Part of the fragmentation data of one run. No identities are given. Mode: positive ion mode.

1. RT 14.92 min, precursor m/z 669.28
Vs [> 50 %]: 283.54 / 311.60 / 669.28
S [15–50 %]: 284.55 / 312.61
M [4–15 %]: 146.86 / 173.54
W [≤ 4 %]: 87.82 / 146.83 / 146.85

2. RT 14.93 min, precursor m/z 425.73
Vs [> 50 %]: 425.73
M [4–15 %]: 89.15 / 101.16 / 133.22 / 173.55 / 239.39 / 240.39 / 343.47 / 385.54
W [≤ 4 %]: 177.29

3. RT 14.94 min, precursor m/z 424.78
Vs [> 50 %]: 89.15 / 133.22 / 239.39 / 240.39 / 343.47
S [15–50 %]: 101.16 / 173.54 / 173.55 / 384.54 / 385.54

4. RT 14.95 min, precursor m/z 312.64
Vs [> 50 %]: 256.52
S [15–50 %]: 173.55 / 312.64 / 312.67
M [4–15 %]: 73.10 / 90.73 / 100.07 / 132.54 / 153.78 / 257.52

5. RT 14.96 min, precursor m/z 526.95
Vs [> 50 %]: 89.15 / 133.22 / 327.53
S [15–50 %]: 177.29 / 328.53
M [4–15 %]: 130.22 / 134.22 / 173.55 / 509.91 / 526.95

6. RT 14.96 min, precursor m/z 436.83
Vs [> 50 %]: 71.16 / 85.19 / 419.79
S [15–50 %]: 117.21 / 227.46 / 285.56 / 420.79
M [4–15 %]: 89.15 / 99.21 / 169.36

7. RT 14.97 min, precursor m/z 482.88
Vs [> 50 %]: 89.15 / 133.22 / 283.46
M [4–15 %]: 130.22 / 173.54 / 177.29 / 284.46 / 465.84 / 482.88
W [≤ 4 %]: 239.39

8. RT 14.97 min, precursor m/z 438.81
Vs [> 50 %]: 89.15 / 239.39
S [15–50 %]: 133.22
M [4–15 %]: 177.29 / 195.32 / 240.39 / 357.50 / 421.77
W [≤ 4 %]: 71.16 / 151.25

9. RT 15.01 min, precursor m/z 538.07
Vs [> 50 %]: 282.56
S [15–50 %]: 281.57 / 283.56 / 299.60 / 538.07
M [4–15 %]: 300.61
W [≤ 4 %]: 173.55

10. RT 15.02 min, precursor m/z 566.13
Vs [> 50 %]: 282.56 / 310.62 / 566.13
S [15–50 %]: 281.57 / 283.56 / 299.60 / 309.63 / 311.62 / 327.66
M [4–15 %]: 173.55

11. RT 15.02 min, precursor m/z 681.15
Vs [> 50 %]: 495.76 / 551.88 / 607.99 / 664.11 / 665.12
S [15–50 %]: 439.64 / 496.76 / 552.88 / 609.00
M [4–15 %]: 440.64

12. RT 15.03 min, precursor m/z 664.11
Vs [> 50 %]: 439.64 / 495.76 / 551.88
S [15–50 %]: 383.52 / 496.76 / 552.88 / 607.99 / 609.00 / 664.11
M [4–15 %]: 440.64

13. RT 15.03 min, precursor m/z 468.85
Vs [> 50 %]: 89.15 / 133.22 / 283.46
S [15–50 %]: 177.29
M [4–15 %]: 173.54 / 173.55 / 239.39 / 284.46 / 451.81 / 468.85

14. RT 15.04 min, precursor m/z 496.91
Vs [> 50 %]: 89.15 / 283.46
S [15–50 %]: 133.22 / 177.29 / 284.46
M [4–15 %]: 173.55 / 195.32 / 239.39 / 479.87 / 496.91

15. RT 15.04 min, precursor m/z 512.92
Vs [> 50 %]: 89.15 / 133.22 / 327.53
S [15–50 %]: 177.29 / 328.53 / 512.92
M [4–15 %]: 90.15 / 134.22 / 173.54 / 283.46

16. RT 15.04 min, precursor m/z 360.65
Vs [> 50 %]: 300.57 / 360.65
S [15–50 %]: 328.59
M [4–15 %]: 173.54 / 173.55 / 301.57 / 329.59 / 342.62
W [≤ 4 %]: 238.49 / 302.04

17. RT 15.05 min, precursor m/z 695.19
Vs [> 50 %]: 173.54 / 495.76 / 664.11 / 665.12
S [15–50 %]: 311.60 / 439.64 / 496.76 / 551.88 / 607.99 / 695.32

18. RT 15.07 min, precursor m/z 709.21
Vs [> 50 %]: 495.76 / 551.88 / 608.00 / 664.12 / 665.12
S [15–50 %]: 173.54 / 439.64 / 496.77 / 552.88 / 609.00

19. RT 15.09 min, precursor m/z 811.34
Vs [> 50 %]: 311.57 / 313.58 / 550.03
S [15–50 %]: 173.55 / 312.57 / 314.59 / 539.82 / 551.04
M [4–15 %]: 237.46 / 537.80

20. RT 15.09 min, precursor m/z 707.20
Vs [> 50 %]: 495.76 / 496.76 / 551.88 / 607.99 / 664.11 / 665.12
S [15–50 %]: 439.64 / 552.88 / 609.00 / 666.12

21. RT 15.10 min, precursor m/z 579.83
Vs [> 50 %]: 579.84
S [15–50 %]: 503.74 / 504.75 / 535.80
M [4–15 %]: 173.54 / 295.60 / 323.66 / 536.81 / 551.81 / 580.16

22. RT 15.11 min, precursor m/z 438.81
Vs [> 50 %]: 89.15 / 239.39 / 240.39
S [15–50 %]: 133.22 / 134.22 / 173.54 / 173.55 / 357.50 / 398.57 / 423.75

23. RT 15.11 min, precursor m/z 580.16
Vs [> 50 %]: 504.75 / 536.81 / 579.84
S [15–50 %]: 282.56 / 295.60 / 296.59 / 310.62 / 323.66 / 503.74 / 580.16

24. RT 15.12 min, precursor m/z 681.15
Vs [> 50 %]: 495.76 / 551.88 / 607.99 / 664.11 / 665.12
S [15–50 %]: 439.64 / 496.76 / 552.88 / 609.00
M [4–15 %]: 440.64

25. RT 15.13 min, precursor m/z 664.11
Vs [> 50 %]: 495.76 / 551.88
S [15–50 %]: 439.64 / 496.76 / 552.88 / 607.99 / 609.00 / 664.11
M [4–15 %]: 383.52 / 440.64

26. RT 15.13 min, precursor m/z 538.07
Vs [> 50 %]: 282.56
S [15–50 %]: 281.57 / 283.56 / 299.60 / 538.07
M [4–15 %]: 300.61
W [≤ 4 %]: 271.53

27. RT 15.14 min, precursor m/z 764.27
Vs [> 50 %]: 101.17 / 102.23 / 173.54
M [4–15 %]: 100.21 / 121.41 / 208.81 / 308.07 / 436.81 / 441.06 / 665.13

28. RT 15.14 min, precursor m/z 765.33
Vs [> 50 %]: 102.23 / 173.54
S [15–50 %]: 101.17
M [4–15 %]: 207.19 / 266.15 / 288.51 / 341.40 / 460.16 / 461.19 / 639.07

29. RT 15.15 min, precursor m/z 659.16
Vs [> 50 %]: 89.15 / 133.22 / 459.74
S [15–50 %]: 173.54 / 177.29 / 460.74 / 659.16
M [4–15 %]: 130.21 / 134.22 / 642.12

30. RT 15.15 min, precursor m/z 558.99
Vs [> 50 %]: 155.22 / 211.34
S [15–50 %]: 89.15 / 133.22 / 173.55 / 179.28 / 229.37 / 281.53 / 299.55 / 313.58

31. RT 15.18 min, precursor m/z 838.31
Vs [> 50 %]: 173.55 / 838.31
S [15–50 %]: 581.81 / 582.82 / 583.83 / 584.83
M [4–15 %]: 288.21 / 327.42 / 329.35 / 672.48

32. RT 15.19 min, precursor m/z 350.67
Vs [> 50 %]: 151.25
S [15–50 %]: 89.15 / 173.54 / 173.55
M [4–15 %]: 85.19 / 101.16 / 133.22 / 152.25 / 169.39 / 207.72

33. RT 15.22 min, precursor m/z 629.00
Vs [> 50 %]: 629.00
S [15–50 %]: 404.52 / 516.76
M [4–15 %]: 89.15 / 133.22 / 173.54 / 405.53 / 415.67 / 517.77 / 629.12

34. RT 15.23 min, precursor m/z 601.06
Vs [> 50 %]: 89.15 / 133.22 / 415.67
S [15–50 %]: 177.29 / 327.50 / 416.67 / 425.75 / 453.81 / 560.07 / 601.06

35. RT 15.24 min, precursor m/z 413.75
Vs [> 50 %]: 173.27 / 191.30 / 395.72 / 413.75
S [15–50 %]: 175.29
M [4–15 %]: 173.54 / 192.30 / 215.36 / 308.60 / 396.73

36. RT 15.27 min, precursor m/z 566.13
Vs [> 50 %]: 282.56 / 310.62 / 566.13
S [15–50 %]: 281.57 / 283.56 / 299.60 / 309.63 / 311.62 / 327.66
M [4–15 %]: 328.67

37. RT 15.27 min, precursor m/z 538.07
Vs [> 50 %]: 282.56 / 283.56
S [15–50 %]: 71.16 / 281.57 / 282.58 / 299.60 / 300.61
M [4–15 %]: 85.19 / 284.57 / 285.56

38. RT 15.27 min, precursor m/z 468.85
Vs [> 50 %]: 89.15 / 283.46
S [15–50 %]: 133.22 / 177.29
M [4–15 %]: 130.22 / 173.54 / 173.55 / 239.39 / 284.46 / 451.81

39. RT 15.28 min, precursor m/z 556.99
Vs [> 50 %]: 89.15 / 133.22 / 371.60
S [15–50 %]: 173.54 / 177.29 / 372.60 / 556.99
M [4–15 %]: 134.22 / 327.53 / 539.95

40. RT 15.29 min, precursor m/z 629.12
Vs [> 50 %]: 629.00
S [15–50 %]: 404.52 / 516.76
M [4–15 %]: 89.15 / 133.22 / 136.17 / 405.53 / 415.67 / 517.77 / 629.12

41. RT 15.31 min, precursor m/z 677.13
Vs [> 50 %]: 233.38
S [15–50 %]: 173.54 / 234.39 / 468.91
M [4–15 %]: 283.54 / 486.93
W [≤ 4 %]: 205.29 / 223.86 / 266.55 / 500.96

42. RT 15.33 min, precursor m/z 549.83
Vs [> 50 %]: 549.83
S [15–50 %]: 173.54
M [4–15 %]: 237.32 / 521.81
W [≤ 4 %]: 134.21 / 139.89 / 230.93 / 293.38 / 522.81 / 549.96

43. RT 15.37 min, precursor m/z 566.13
Vs [> 50 %]: 282.56 / 310.62 / 566.13
S [15–50 %]: 281.57 / 283.56 / 299.60 / 309.63 / 311.62 / 327.66
M [4–15 %]: 300.61

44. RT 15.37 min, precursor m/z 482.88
Vs [> 50 %]: 89.15 / 283.46
S [15–50 %]: 133.22 / 177.29 / 284.46
M [4–15 %]: 173.54 / 195.32 / 239.39 / 465.84 / 482.88

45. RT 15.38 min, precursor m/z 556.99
Vs [> 50 %]: 89.15 / 133.22 / 371.60
S [15–50 %]: 173.54 / 177.29 / 372.60 / 556.99
M [4–15 %]: 134.22 / 327.53 / 539.95

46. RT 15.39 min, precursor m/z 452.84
Vs [> 50 %]: 89.15 / 239.39
S [15–50 %]: 133.22
M [4–15 %]: 151.25 / 177.29 / 195.32 / 240.39 / 435.80
W [≤ 4 %]: 130.22 / 173.54

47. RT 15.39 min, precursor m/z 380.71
Vs [> 50 %]: 89.15 / 195.32
S [15–50 %]: 133.22
M [4–15 %]: 107.18 / 146.85 / 151.25 / 173.55 / 177.29 / 196.32 / 363.67

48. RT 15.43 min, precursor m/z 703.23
Vs [> 50 %]: 494.98
S [15–50 %]: 89.15 / 133.22 / 173.54 / 228.46 / 284.58 / 495.99 / 503.81 / 513.01 / 514.02

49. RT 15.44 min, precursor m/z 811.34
Vs [> 50 %]: 311.57 / 313.58 / 550.03
S [15–50 %]: 173.55 / 312.57 / 314.59 / 539.82 / 551.04
M [4–15 %]: 173.54 / 537.80

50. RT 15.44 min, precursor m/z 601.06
Vs [> 50 %]: 89.15 / 133.22 / 173.54 / 415.67 / 601.06
S [15–50 %]: 177.29 / 416.67 / 560.07
M [4–15 %]: 561.08 / 584.02

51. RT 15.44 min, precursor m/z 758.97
Vs [> 50 %]: 299.36
S [15–50 %]: 149.19 / 281.33 / 300.36 / 345.32 / 355.42 / 359.38 / 415.45 / 503.61 / 504.61

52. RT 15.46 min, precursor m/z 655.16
Vs [> 50 %]: 173.54 / 311.60
S [15–50 %]: 312.61
M [4–15 %]: 80.81 / 89.15 / 99.98 / 141.37 / 271.08 / 636.67 / 655.16

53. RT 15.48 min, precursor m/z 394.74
Vs [> 50 %]: 89.15 / 195.32
S [15–50 %]: 133.22
M [4–15 %]: 130.22 / 151.25 / 173.55 / 177.29 / 196.32 / 377.70
W [≤ 4 %]: 107.18

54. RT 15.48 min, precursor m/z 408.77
Vs [> 50 %]: 195.32
S [15–50 %]: 89.15 / 133.22
M [4–15 %]: 107.18 / 151.25 / 173.54 / 173.55 / 177.29 / 196.32 / 197.39

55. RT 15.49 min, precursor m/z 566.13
Vs [> 50 %]: 282.56 / 310.62 / 566.13
S [15–50 %]: 281.57 / 283.56 / 299.60 / 309.63 / 311.62 / 327.66
M [4–15 %]: 328.67

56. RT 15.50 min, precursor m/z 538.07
Vs [> 50 %]: 282.56 / 283.56
S [15–50 %]: 281.57 / 282.58 / 299.60 / 300.61
M [4–15 %]: 173.54 / 284.57
W [≤ 4 %]: 301.61 / 371.88

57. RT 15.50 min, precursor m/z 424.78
Vs [> 50 %]: 89.15 / 239.39
S [15–50 %]: 133.22
M [4–15 %]: 71.16 / 151.25 / 173.54 / 177.29 / 195.32 / 240.39 / 407.74

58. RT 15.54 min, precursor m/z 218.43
Vs [> 50 %]: 218.43
S [15–50 %]: 173.54
M [4–15 %]: 57.13 / 70.13 / 71.16 / 88.16 / 106.19 / 173.55 / 200.40
W [≤ 4 %]: 102.19

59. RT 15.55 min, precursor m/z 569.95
Vs [> 50 %]: 89.15 / 133.22 / 371.60
S [15–50 %]: 173.54 / 177.29
M [4–15 %]: 130.22 / 173.55 / 221.36 / 283.46 / 553.98

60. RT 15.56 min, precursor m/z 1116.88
Vs [> 50 %]: 569.95 / 570.95
M [4–15 %]: 173.54 / 173.55 / 457.71 / 458.71
W [≤ 4 %]: 146.85 / 311.22 / 476.60 / 505.60

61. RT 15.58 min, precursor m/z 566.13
Vs [> 50 %]: 282.56 / 310.62 / 566.13
S [15–50 %]: 281.57 / 283.56 / 299.60 / 309.63 / 311.62 / 327.66
M [4–15 %]: 328.67

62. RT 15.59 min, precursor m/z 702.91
Vs [> 50 %]: 355.42 / 359.38 / 371.47
S [15–50 %]: 91.15 / 223.28 / 225.27 / 285.29 / 299.36 / 356.42 / 429.51

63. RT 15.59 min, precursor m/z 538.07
Vs [> 50 %]: 282.56
S [15–50 %]: 281.57 / 283.56 / 299.60 / 538.07
M [4–15 %]: 300.61
W [≤ 4 %]: 173.54

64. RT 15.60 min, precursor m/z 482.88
Vs [> 50 %]: 89.15 / 133.22 / 283.46
S [15–50 %]: 177.29
M [4–15 %]: 130.22 / 173.54 / 239.39 / 284.46 / 465.84 / 482.88

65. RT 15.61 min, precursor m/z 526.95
Vs [> 50 %]: 89.15 / 133.22 / 327.53
S [15–50 %]: 177.29 / 328.53
M [4–15 %]: 239.39 / 283.46 / 509.91 / 526.95
W [≤ 4 %]: 134.22

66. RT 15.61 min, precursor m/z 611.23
Vs [> 50 %]: 282.56 / 310.62 / 566.13
S [15–50 %]: 281.57 / 299.60 / 309.63 / 327.66 / 567.13
M [4–15 %]: 173.54 / 311.62

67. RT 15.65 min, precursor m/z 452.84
Vs [> 50 %]: 89.15 / 239.39
S [15–50 %]: 133.22
M [4–15 %]: 173.54 / 177.29 / 240.39 / 435.80
W [≤ 4 %]: 151.25 / 195.32 / 371.53

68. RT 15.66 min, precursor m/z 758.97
Vs [> 50 %]: 299.36
S [15–50 %]: 167.22 / 225.27 / 239.33 / 281.33 / 300.36 / 355.42 / 359.38 / 429.51 / 503.61

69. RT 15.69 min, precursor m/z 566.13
Vs [> 50 %]: 282.56 / 310.62 / 566.13
S [15–50 %]: 281.57 / 283.56 / 299.60 / 309.63 / 311.62 / 327.66
M [4–15 %]: 328.67

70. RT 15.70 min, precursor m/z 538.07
Vs [> 50 %]: 282.56
S [15–50 %]: 281.57 / 283.56 / 299.60 / 538.07
M [4–15 %]: 300.61
W [≤ 4 %]: 173.54

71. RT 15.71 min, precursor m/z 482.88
Vs [> 50 %]: 89.15 / 133.22 / 283.46
S [15–50 %]: 177.29 / 284.46
M [4–15 %]: 130.22 / 195.32 / 357.50 / 465.84 / 482.88

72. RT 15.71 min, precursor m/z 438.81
Vs [> 50 %]: 239.39 / 357.50
S [15–50 %]: 89.15 / 133.22
M [4–15 %]: 177.29 / 240.39 / 398.57
W [≤ 4 %]: 151.25 / 173.55 / 195.32

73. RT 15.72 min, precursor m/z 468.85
Vs [> 50 %]: 89.15 / 133.22 / 283.46
M [4–15 %]: 177.29 / 239.39 / 284.46 / 451.81 / 468.86
W [≤ 4 %]: 134.22 / 195.32

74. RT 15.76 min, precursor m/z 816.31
Vs [> 50 %]: 590.07 / 591.07 / 816.30
M [4–15 %]: 146.86 / 173.54 / 337.87 / 351.60 / 353.62 / 577.84 / 642.25

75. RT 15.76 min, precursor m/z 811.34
Vs [> 50 %]: 311.57 / 313.58 / 550.03
S [15–50 %]: 173.54 / 312.57 / 314.59 / 539.82 / 551.04
M [4–15 %]: 237.46 / 537.80

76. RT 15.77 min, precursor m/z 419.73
Vs [> 50 %]: 71.16 / 149.17
S [15–50 %]: 85.19 / 173.54 / 173.55
M [4–15 %]: 109.54 / 129.18 / 144.33 / 171.31 / 402.62

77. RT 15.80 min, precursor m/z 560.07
Vs [> 50 %]: 173.54 / 357.50
S [15–50 %]: 398.57 / 425.56
M [4–15 %]: 84.52 / 93.39 / 159.36 / 172.04 / 283.54 / 354.64

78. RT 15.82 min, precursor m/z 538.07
Vs [> 50 %]: 282.56
S [15–50 %]: 281.57 / 283.56 / 299.60 / 538.07
M [4–15 %]: 300.61
W [≤ 4 %]: 310.62

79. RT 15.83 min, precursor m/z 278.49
Vs [> 50 %]: 219.27 / 278.49
S [15–50 %]: 151.21 / 166.25 / 173.54 / 201.25
W [≤ 4 %]: 57.97 / 135.12 / 150.36 / 183.02

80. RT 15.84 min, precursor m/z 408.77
Vs [> 50 %]: 195.32
S [15–50 %]: 89.15 / 133.22
M [4–15 %]: 151.25 / 173.55 / 177.29 / 196.32 / 197.39 / 391.73
W [≤ 4 %]: 107.18

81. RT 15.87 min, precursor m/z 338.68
Vs [> 50 %]: 338.68
M [4–15 %]: 69.14 / 81.15 / 83.17 / 95.18 / 97.20 / 101.16 / 173.54 / 173.55 / 321.63

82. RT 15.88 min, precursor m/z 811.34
Vs [> 50 %]: 311.57 / 313.58 / 550.03
S [15–50 %]: 312.57 / 314.59 / 539.82 / 551.04
M [4–15 %]: 237.46 / 537.81 / 540.83

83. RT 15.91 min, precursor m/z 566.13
Vs [> 50 %]: 282.56 / 283.56 / 284.57 / 311.62 / 312.63
S [15–50 %]: 281.57 / 299.60 / 300.61 / 310.62 / 538.07

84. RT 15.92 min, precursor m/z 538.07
Vs [> 50 %]: 282.56
S [15–50 %]: 281.57 / 283.56 / 299.60 / 538.07
M [4–15 %]: 300.61
W [≤ 4 %]: 254.50

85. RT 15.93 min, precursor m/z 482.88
Vs [> 50 %]: 89.15 / 133.22 / 283.46
S [15–50 %]: 177.29 / 284.46
M [4–15 %]: 239.39 / 357.50 / 465.84 / 482.88
W [≤ 4 %]: 134.22

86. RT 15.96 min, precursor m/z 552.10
Vs [> 50 %]: 282.56 / 295.60 / 313.63 / 552.18
S [15–50 %]: 296.59 / 296.61 / 297.59 / 535.99 / 552.10
M [4–15 %]: 314.64

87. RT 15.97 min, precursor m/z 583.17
Vs [> 50 %]: 282.56 / 538.07
S [15–50 %]: 281.57 / 283.56 / 299.60 / 539.07
M [4–15 %]: 300.61

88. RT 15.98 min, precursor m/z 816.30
Vs [> 50 %]: 590.07 / 591.07
S [15–50 %]: 816.30
M [4–15 %]: 173.54 / 279.37 / 351.60 / 353.62 / 577.84 / 579.86
W [≤ 4 %]: 816.48

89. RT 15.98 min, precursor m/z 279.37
Vs [> 50 %]: 279.37
S [15–50 %]: 219.27
M [4–15 %]: 173.54 / 201.25
W [≤ 4 %]: 166.25 / 167.26 / 173.55 / 220.28 / 279.49

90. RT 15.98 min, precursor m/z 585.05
Vs [> 50 %]: 89.15 / 133.22 / 371.60
S [15–50 %]: 177.29 / 283.56 / 372.60 / 540.08 / 585.05
M [4–15 %]: 282.56 / 282.58

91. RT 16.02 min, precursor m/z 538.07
Vs [> 50 %]: 282.56
S [15–50 %]: 281.57 / 283.56 / 299.60 / 538.07
M [4–15 %]: 300.61

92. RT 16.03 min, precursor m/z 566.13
Vs [> 50 %]: 282.56 / 310.62 / 566.13
S [15–50 %]: 281.57 / 283.56 / 299.60 / 309.63 / 311.62 / 327.66
M [4–15 %]: 328.67

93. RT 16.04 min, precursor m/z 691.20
Vs [> 50 %]: 482.94 / 500.96
S [15–50 %]: 266.55 / 284.58 / 483.94 / 501.97
M [4–15 %]: 216.41 / 285.58 / 464.91
W [≤ 4 %]: 465.91

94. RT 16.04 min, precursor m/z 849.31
Vs [> 50 %]: 713.20 / 714.21
S [15–50 %]: 173.54
W [≤ 4 %]: 139.74 / 159.37 / 202.61 / 237.22 / 473.94 / 644.66 / 823.07

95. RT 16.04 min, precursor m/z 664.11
Vs [> 50 %]: 495.76 / 607.99 / 664.12
S [15–50 %]: 383.52 / 439.64 / 496.76 / 551.88 / 552.88 / 609.00
M [4–15 %]: 664.00

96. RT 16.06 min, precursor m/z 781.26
Vs [> 50 %]: 713.20 / 714.21
M [4–15 %]: 173.54

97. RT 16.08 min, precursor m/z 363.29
Vs [> 50 %]: 91.07
S [15–50 %]: 89.15 / 159.12 / 173.54 / 227.18
M [4–15 %]: 133.22 / 195.32
W [≤ 4 %]: 64.88 / 71.16 / 151.25

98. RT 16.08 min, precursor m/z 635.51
Vs [> 50 %]: 227.18
S [15–50 %]: 91.07 / 159.12 / 173.54 / 363.29
M [4–15 %]: 295.23 / 431.34
W [≤ 4 %]: 96.45 / 165.11 / 305.75

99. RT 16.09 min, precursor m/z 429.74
Vs [> 50 %]: 429.74
S [15–50 %]: 311.60 / 388.74
M [4–15 %]: 105.17 / 122.22 / 173.54 / 173.55 / 429.71
W [≤ 4 %]: 70.48 / 429.80

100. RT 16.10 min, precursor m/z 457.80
Vs [> 50 %]: 457.80
M [4–15 %]: 308.60 / 357.50 / 457.73
W [≤ 4 %]: 139.07 / 146.85 / 173.54 / 173.55 / 350.81 / 457.77

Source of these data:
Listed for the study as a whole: Synechococcus, environmental samples
Mass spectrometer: Orbitrap ID-X
Sample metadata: method: Orbitrap ID-X, positive mode, MS2; extract: PPL solid-phase extraction
Dataset: DOM Interlab-LCMS 2021 - lab13
